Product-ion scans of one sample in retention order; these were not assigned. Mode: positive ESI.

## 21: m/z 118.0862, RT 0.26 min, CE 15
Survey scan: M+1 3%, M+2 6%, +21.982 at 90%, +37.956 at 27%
# MAJOR (above 20% of base peak)
88.7997
# MINOR (below 20%)
59.0679	93.5268	118.0865

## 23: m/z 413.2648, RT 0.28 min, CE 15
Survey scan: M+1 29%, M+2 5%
# MAJOR (above 20% of base peak)
145.0140	145.9332	205.8606	256.1949	261.8110	264.0835	264.7880	283.8155	284.9304	289.9364	293.8219	293.8643	305.2329	310.8500	314.8220	327.8111	328.8196	336.6614	337.7568	343.0152	355.8053	356.7617	356.7903	356.9482	357.7994	365.1373	366.8370	373.8142	376.8351

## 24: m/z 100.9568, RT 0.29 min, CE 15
# MAJOR (above 20% of base peak)
76.3193

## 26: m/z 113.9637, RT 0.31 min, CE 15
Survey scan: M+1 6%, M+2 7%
# MAJOR (above 20% of base peak)
65.0099	71.0315	83.8667	107.0219	107.8670	110.9253
# MINOR (below 20%)
54.9644	57.8929	105.9496

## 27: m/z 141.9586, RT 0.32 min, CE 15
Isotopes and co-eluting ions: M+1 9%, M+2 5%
# MAJOR (above 20% of base peak)
59.9311	86.9533	97.9678	102.0132

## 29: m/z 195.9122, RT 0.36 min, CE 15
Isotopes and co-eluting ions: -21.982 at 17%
# MAJOR (above 20% of base peak)
97.9311	106.9574	120.9539	124.9064	136.9322	138.9551	138.9629	139.0753	140.9517	140.9575	156.9608	156.9652	156.9752
# MINOR (below 20%)
109.8977	118.9207

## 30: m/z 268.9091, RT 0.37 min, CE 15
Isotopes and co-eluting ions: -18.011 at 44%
# MAJOR (above 20% of base peak)
112.8999	131.0860	156.8865	156.8920	164.8701	180.8650	182.9348	192.8748	198.9323	201.8520	208.2539	212.8713	212.8840	212.9477	215.7929	224.9081	230.8816

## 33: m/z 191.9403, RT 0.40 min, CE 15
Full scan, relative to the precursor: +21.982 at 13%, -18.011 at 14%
# MAJOR (above 20% of base peak)
76.8884	77.0660	107.0488	110.0593	131.0868	132.9030	135.0424	152.9017	168.9234	175.0516	188.9943
# MINOR (below 20%)
114.9114	134.0604	150.9138	158.9597	183.1782

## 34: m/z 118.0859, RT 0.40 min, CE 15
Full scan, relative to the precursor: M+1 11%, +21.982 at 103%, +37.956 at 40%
# MAJOR (above 20% of base peak)
98.8133
# MINOR (below 20%)
105.3150	118.0850

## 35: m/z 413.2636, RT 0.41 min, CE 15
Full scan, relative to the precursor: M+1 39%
# MAJOR (above 20% of base peak)
145.0977	169.8388	231.7446	251.1080	280.1738	283.8102	285.0412	295.1988	316.8047	323.8367	325.7302	327.2919	327.8100	336.8098	349.7862	354.8435	356.7874	357.7663	358.7934	371.2013	377.9688	413.2629
# MINOR (below 20%)
222.8450	227.7933	249.8007	249.8340	255.0880	257.9702	265.0899	276.9886	281.8083	284.8611	310.8037	311.8319	322.8478	365.2007

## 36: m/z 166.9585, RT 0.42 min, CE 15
# MAJOR (above 20% of base peak)
92.0497	92.9449	93.0556	98.9621	110.0341

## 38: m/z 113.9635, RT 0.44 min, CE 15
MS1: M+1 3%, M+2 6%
# MAJOR (above 20% of base peak)
57.9595	58.0086	81.0245	110.8789	111.1419

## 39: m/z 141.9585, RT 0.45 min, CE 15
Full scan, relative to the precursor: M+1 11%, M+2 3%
# MAJOR (above 20% of base peak)
72.7208	100.1123	117.4836

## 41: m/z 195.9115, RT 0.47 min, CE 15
# MAJOR (above 20% of base peak)
93.0430	110.9760	115.9425	120.9511	138.9666	139.0071	140.9614	156.0412

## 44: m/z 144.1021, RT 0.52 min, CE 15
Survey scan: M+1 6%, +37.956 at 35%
# MAJOR (above 20% of base peak)
56.0750	62.0336	64.8959	77.0699	77.9038	89.9430	100.9561	115.0539	128.0633	144.1005

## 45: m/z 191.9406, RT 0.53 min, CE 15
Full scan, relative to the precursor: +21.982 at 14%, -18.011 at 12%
# MAJOR (above 20% of base peak)
74.0619	107.0489	107.9479	112.9162	132.8963	132.9079	133.0332	135.0460	161.0945	163.0770	172.0159
# MINOR (below 20%)
67.0193	109.9600	134.8963	134.9404	146.8975	150.9045	170.9216	187.0418

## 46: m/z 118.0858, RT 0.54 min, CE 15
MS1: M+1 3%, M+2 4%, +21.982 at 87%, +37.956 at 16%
# MAJOR (above 20% of base peak)
69.6727	82.4730	98.2686

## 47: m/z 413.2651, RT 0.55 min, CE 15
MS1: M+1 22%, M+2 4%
# MAJOR (above 20% of base peak)
96.0754	114.1153	174.8558	182.8887	207.9134	214.8337	245.8224	248.8540	257.8525	264.7988	293.8504	295.1924	296.8428	301.8222	311.8117	327.8110	327.8537	329.1289	331.7846	335.7624	339.8291	354.7736	354.8719	355.8005	375.1555	413.2593
# MINOR (below 20%)
283.8194

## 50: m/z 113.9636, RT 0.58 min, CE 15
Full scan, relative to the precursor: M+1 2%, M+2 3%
# MAJOR (above 20% of base peak)
60.0118	70.0400	89.0107	89.9685	90.9497	96.0230	106.8954

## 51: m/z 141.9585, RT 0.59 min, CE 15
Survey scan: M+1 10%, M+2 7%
# MAJOR (above 20% of base peak)
84.9594	102.0151	122.0271	126.0565	138.9305
# MINOR (below 20%)
100.9572	122.9322

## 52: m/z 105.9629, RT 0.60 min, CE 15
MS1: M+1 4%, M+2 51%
# MAJOR (above 20% of base peak)
85.2095

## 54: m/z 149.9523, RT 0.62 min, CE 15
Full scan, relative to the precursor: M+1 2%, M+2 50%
# MAJOR (above 20% of base peak)
93.0717	101.9555	105.9624	109.9567	116.9327	135.0823

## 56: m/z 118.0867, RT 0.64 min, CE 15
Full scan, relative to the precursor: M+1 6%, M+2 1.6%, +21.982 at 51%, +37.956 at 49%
# MAJOR (above 20% of base peak)
54.0662	61.0184	66.9678	76.0215	81.0872	84.9403	86.9905	93.9974	104.0945	107.9134

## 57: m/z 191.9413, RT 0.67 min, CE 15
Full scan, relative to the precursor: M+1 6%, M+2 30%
# MAJOR (above 20% of base peak)
67.9451	81.0673	82.9380	104.9572	109.9585	132.9037	134.8928	135.0461	148.8998	152.9070	156.9631	159.9674	170.9098

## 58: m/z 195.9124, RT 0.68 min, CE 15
# MAJOR (above 20% of base peak)
110.0707	120.9540	130.9721	138.9553	138.9639	140.9586	156.9714
# MINOR (below 20%)
84.9581	103.0485	118.9219	122.9487	156.9790	176.8978

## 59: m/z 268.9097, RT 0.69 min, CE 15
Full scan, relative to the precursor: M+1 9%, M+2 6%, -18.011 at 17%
# MAJOR (above 20% of base peak)
91.9600	118.9266	132.9012	166.9339	167.9312	172.8636	174.9020	186.8987	188.8609	192.8707	193.1683	194.9279	198.9267	209.8851	229.2392	238.8951	258.2936

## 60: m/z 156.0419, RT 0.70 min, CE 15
# MAJOR (above 20% of base peak)
72.9374	97.9656	113.9637

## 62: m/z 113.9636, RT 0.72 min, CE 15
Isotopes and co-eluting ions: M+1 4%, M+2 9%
# MAJOR (above 20% of base peak)
66.0482	72.9390	74.0956	99.8807	99.9757

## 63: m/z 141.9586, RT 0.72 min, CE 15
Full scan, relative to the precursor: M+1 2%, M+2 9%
# MAJOR (above 20% of base peak)
59.3757	59.7215	72.1850	84.9575	103.0552	110.3368

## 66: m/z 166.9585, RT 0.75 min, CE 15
# MAJOR (above 20% of base peak)
84.9589	106.9804	107.9585	124.0490	126.9831

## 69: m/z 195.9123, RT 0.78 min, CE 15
# MAJOR (above 20% of base peak)
96.9632	104.9585	110.9759	118.9227	138.8504	139.1758	156.0412	156.0772	183.0938

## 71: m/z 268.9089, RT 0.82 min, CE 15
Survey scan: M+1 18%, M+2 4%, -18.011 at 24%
# MAJOR (above 20% of base peak)
139.1311	140.0687	148.9175	172.8753	180.9213	186.9981	190.9058	190.9453	192.8805	194.9094	198.9324	200.0204	207.8819	208.8661	210.8850	210.9458	212.8745	264.7990
# MINOR (below 20%)
156.8660

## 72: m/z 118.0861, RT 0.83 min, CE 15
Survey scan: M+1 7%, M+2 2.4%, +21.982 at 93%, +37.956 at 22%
# MAJOR (above 20% of base peak)
62.9833	92.4057

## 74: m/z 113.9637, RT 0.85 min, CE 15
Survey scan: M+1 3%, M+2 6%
# MAJOR (above 20% of base peak)
57.0051	68.9351	72.9352	98.0647

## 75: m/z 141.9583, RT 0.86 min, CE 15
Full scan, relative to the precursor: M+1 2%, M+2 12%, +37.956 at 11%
# MAJOR (above 20% of base peak)
84.1087	90.9040	100.9574	100.9824	126.1258

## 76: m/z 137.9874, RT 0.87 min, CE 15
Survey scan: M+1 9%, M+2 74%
# MAJOR (above 20% of base peak)
76.0174	98.9621	99.9593	121.0410
# MINOR (below 20%)
84.0684

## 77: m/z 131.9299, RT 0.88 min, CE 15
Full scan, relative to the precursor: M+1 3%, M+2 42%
# MAJOR (above 20% of base peak)
55.9294	88.0206	113.9591	113.9642	124.9634

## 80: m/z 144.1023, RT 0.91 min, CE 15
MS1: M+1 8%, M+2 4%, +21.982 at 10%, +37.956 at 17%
# MAJOR (above 20% of base peak)
51.9218	53.0118	59.9878	61.9281	64.9707	78.9983	80.9788	97.9678	101.9490	102.8745	115.0566	124.9122	126.9014	139.0045	144.1002

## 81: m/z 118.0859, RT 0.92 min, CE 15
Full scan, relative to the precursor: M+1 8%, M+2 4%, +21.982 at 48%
# MAJOR (above 20% of base peak)
90.1959
# MINOR (below 20%)
51.1239

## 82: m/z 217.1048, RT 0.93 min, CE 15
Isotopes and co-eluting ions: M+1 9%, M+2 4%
# MAJOR (above 20% of base peak)
102.9268	102.9443	107.0717	114.0148	118.9199	119.9692	120.9530	132.9025	136.9315	146.9324	165.0687	166.0235	200.8521

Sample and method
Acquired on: Waters SYNAPT G2-S
